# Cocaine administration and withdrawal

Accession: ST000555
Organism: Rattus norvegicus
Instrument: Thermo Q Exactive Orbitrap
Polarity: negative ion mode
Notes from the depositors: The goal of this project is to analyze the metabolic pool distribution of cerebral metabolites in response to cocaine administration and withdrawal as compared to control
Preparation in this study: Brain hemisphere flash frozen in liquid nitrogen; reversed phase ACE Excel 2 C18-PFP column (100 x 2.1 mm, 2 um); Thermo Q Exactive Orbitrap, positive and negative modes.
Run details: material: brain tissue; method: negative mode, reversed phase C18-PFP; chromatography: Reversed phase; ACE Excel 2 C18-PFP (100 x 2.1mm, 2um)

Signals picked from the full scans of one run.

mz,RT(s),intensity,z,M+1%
224.0,82,7.5e3,-,-
274.1,82,3.1e4,1,16
358.1,82,1.4e4,1,36
869.5,82,6.6e3,1,48
272.2,82,5.8e3,-,-
599.2,82,5.7e3,-,-
433.2,83,1.3e4,-,-
237.2,83,6.4e3,-,-
352.1,83,9.0e3,1,29
481.1,83,7.9e3,-,-
518.1,83,7.8e3,-,-
269.1,83,7.3e3,-,-
445.1,83,6.3e3,1,44
472.1,83,5.5e3,-,-
464.0,83,1.4e4,-,-
155.1,83,1.2e4,1,19
178.1,83,9.9e3,-,-
384.2,83,9.2e3,-,-
473.3,83,9.1e3,1,31
482.1,83,6.5e3,-,-
341.1,83,6.2e3,-,-
469.0,83,5.6e3,-,-
332.2,83,5.5e3,-,-
386.2,84,2.1e4,1,23
464.8,84,8.1e3,-,-
264.1,84,5.5e3,-,-
174.1,84,5.4e3,-,-
329.1,84,2.8e4,1,25
179.1,84,2.2e4,-,-
423.1,84,1.8e4,1,43
180.1,84,5.6e3,-,-
554.1,84,5.6e3,1,56
173.2,84,5.5e3,-,-
381.3,85,2.4e4,1,26
463.1,85,1.9e4,-,-
404.3,85,1.4e4,-,-
461.1,85,8.6e3,-,-
344.2,85,7.8e3,-,-
462.1,85,1.8e4,-,-
310.1,85,1.8e4,1,16
